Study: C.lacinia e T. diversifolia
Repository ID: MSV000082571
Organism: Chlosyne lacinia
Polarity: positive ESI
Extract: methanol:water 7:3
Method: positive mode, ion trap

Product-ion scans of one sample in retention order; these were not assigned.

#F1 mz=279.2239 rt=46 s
149.1039 100
167.9920 3
201.0345 8
204.1987 5
205.1207 54
209.1481 3
215.1169 2
218.1559 2
219.0961 55
220.1164 1
237.1483 1

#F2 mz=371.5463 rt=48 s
129.1512 100
147.1634 49
147.9012 4
205.2407 1
223.1795 1
229.2424 2
241.1883 32
259.2423 37
283.1174 3
285.0992 4
286.2101 1
355.1385 11
356.1483 2

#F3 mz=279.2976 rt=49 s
116.1172 2
149.1551 100
201.1698 18
204.1786 2
205.1331 40
219.1271 72
221.2488 1
223.1789 14
225.1791 1
235.1484 1
237.2428 1
243.2731 2
260.1165 1
261.2992 3
271.1171 2

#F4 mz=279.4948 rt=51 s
149.1214 100
150.1173 2
176.9922 6
187.0859 3
191.1796 2
201.1004 11
204.0255 2
205.1249 39
209.1790 2
215.1164 2
217.2665 3
219.1047 87

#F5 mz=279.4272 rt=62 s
149.1363 100
191.0256 4
204.1797 3
205.0542 47
219.1217 55
223.1182 4
237.1792 3
261.2106 2

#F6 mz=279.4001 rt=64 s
149.1091 100
150.1476 2
201.1169 20
205.1207 38
206.1483 3
219.1499 64
223.2196 7
235.2421 3
256.0223 1

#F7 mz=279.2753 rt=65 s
121.1481 2
149.1189 100
190.8669 2
201.1721 10
205.1451 38
219.1081 42
223.0356 5
247.1171 1
261.1483 3
263.1794 1

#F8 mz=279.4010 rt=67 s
149.1238 100
150.1164 1
165.2107 1
191.1779 4
200.9871 3
201.2037 3
205.1146 41
219.1487 57
223.2092 7
261.2422 2

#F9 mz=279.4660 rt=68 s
149.1047 100
187.1697 2
201.1422 9
205.1103 52
215.1482 1
218.8424 3
219.1349 71
223.2048 7
233.1113 1
258.9625 1
261.0774 3
262.1584 8

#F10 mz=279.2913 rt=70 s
149.1198 100
173.1170 2
187.1970 5
191.0594 2
201.1448 10
205.1334 27
219.1364 76
223.1794 4

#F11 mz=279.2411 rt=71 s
136.1653 8
149.1373 100
167.1171 1
169.0858 4
191.0670 2
201.1542 7
205.1419 45
219.1070 66
236.1483 1
243.0543 4
261.2421 2
262.1947 4

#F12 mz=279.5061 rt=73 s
136.0542 2
149.1629 94
149.8983 1
154.0855 3
167.1171 2
201.1418 19
205.0939 59
219.1479 100
223.2419 2
261.1648 2
262.1644 9

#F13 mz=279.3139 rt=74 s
136.1793 1
149.1195 100
167.1173 1
191.1485 1
201.1614 12
205.1244 24
205.2436 3
219.1272 50
223.0838 2
235.2423 1

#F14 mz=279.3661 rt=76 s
149.1220 100
190.9311 5
191.2015 4
201.1319 9
204.0854 3
205.1402 63
219.1391 68
220.0056 2
223.2013 4
243.1480 2
261.1479 3
262.1164 2

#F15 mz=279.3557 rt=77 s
132.1481 1
149.1181 100
201.0896 5
205.1056 62
215.2108 2
219.1233 50
223.1158 4

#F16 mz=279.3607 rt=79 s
149.1339 100
201.0348 8
204.1795 2
205.1169 72
215.2415 1
219.1367 66
221.2733 4
235.1168 1
255.9922 2
261.2359 4
276.1172 5

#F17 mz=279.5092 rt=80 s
149.1243 100
167.1679 3
201.1516 5
205.1620 62
206.2105 2
219.1173 61
223.1414 5
245.8673 2
246.2142 1

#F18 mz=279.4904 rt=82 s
149.1441 100
191.2102 2
201.1316 9
205.1334 32
219.1663 90
234.2415 2
238.1165 2
249.2106 2
261.1879 5

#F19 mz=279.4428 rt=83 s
143.1481 3
149.1240 100
167.0856 3
170.1166 1
191.1269 2
201.0756 10
204.2460 4
205.1274 75
215.2384 3
217.2735 1
219.1351 87
223.0956 2
261.1345 1

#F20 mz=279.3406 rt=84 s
149.1052 100
167.1735 5
201.0993 12
204.0622 4
205.1082 58
215.1168 2
217.1796 1
219.1526 52
223.1785 5
243.1169 5
261.2422 1
263.2731 5

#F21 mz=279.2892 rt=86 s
149.1080 100
167.0382 3
171.1484 3
191.1795 2
201.1518 14
204.1606 2
205.1112 66
217.1794 3
219.1273 70
261.1647 5

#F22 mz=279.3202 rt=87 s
149.1112 100
201.0525 2
205.1119 64
219.1135 60
223.1844 3

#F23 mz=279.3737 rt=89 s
149.1210 100
201.0819 15
205.1528 43
207.1793 1
219.1258 55
223.1405 2
261.2552 2
263.0861 1
277.1795 3

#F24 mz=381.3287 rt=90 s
131.1482 3
133.1767 6
145.0881 5
149.0865 4
161.1802 4
163.1461 6
166.0548 3
171.1547 15
173.1917 6
179.1844 9
181.1570 27
187.2262 8
189.1432 5
197.1474 27
197.2417 3
199.1117 8
201.1616 13
204.9919 3
205.2286 7
207.0551 3
215.1585 69
217.1573 5
221.0763 9
225.1725 34
229.2137 11
233.2095 11
239.1171 3
243.1492 100
247.1946 8
257.1795 4
261.1829 34
275.0880 14
275.2850 6
279.2442 14
293.2037 14
363.2960 16

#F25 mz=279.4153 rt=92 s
149.1049 96
159.1170 3
167.0683 2
191.0917 4
201.1802 14
205.1616 51
219.1478 100
223.1236 5
233.2108 4
259.0544 4
261.3004 2

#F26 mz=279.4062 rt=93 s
149.1544 100
163.1169 4
190.9602 3
201.1414 18
205.1578 77
219.1055 82
223.1159 1
243.1169 8
261.2548 4

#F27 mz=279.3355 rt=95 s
147.1481 3
149.1213 100
157.0859 2
167.1525 9
190.8669 2
191.0931 2
201.1544 11
204.2436 2
205.1276 37
219.1019 88
235.1793 2
256.0228 1

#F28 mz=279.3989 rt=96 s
149.1491 100
173.1795 3
191.1281 2
201.1343 19
202.1478 1
205.1316 48
215.1789 1
219.0966 67
223.0926 5
261.1586 4

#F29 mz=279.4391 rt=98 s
119.1168 1
149.1186 100
173.1167 1
189.1795 3
191.1071 2
201.1109 16
205.0878 23
205.2327 4
215.1796 3
219.1162 66
220.2421 2
243.0853 1

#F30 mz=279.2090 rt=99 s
149.1078 100
173.0547 4
187.2418 4
191.0540 1
199.1172 1
201.0500 6
205.0928 45
219.1021 81
261.1485 9

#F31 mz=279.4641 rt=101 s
149.1374 100
167.0696 4
190.9609 1
201.1237 10
205.1259 46
219.1258 94
221.1816 3
223.0952 2
234.2108 2
251.1796 1
263.1483 3

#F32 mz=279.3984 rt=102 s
149.1272 100
167.1349 5
190.9783 1
201.0863 13
205.1379 42
219.1202 38
223.1505 2
243.1656 2

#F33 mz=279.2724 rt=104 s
149.0977 100
189.2417 1
191.1789 3
201.1237 5
205.1576 32
219.1342 68
223.1097 2
237.9921 1

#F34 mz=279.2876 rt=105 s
149.1376 100
201.1022 8
205.1484 42
219.1055 52
223.1199 3
232.8981 3
243.2730 2
260.2100 1
261.2305 4

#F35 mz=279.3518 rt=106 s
149.1160 100
201.1024 13
205.1546 40
216.2107 3
219.1156 53
237.9918 2
261.1169 2

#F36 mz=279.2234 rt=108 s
149.1284 100
173.1790 1
201.0901 13
205.1587 38
215.1484 2
219.1079 39
237.1715 5
261.0236 1

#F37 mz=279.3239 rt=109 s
149.1259 100
149.9925 1
191.0849 1
201.1122 7
205.1264 74
219.1537 91
223.2231 3
233.2733 6
237.1796 1
261.2098 4

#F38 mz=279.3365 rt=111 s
149.1357 100
191.1351 4
201.1796 10
205.0952 55
219.1040 41
259.8671 2
261.1488 4

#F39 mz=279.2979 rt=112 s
149.1087 100
166.9606 4
190.0614 2
191.1077 4
201.1107 17
205.1163 70
215.1486 6
219.1362 81
220.0858 1
221.0543 3
223.2112 3
233.2105 2
260.1796 5
263.2730 2

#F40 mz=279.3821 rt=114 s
123.1487 2
149.1470 100
173.1479 2
187.2421 1
191.0532 3
201.1060 10
205.1416 63
209.0858 2
219.1293 54
223.1976 9
233.1482 1
237.2236 5
243.0856 4
261.2107 3
263.2734 4
276.7461 6
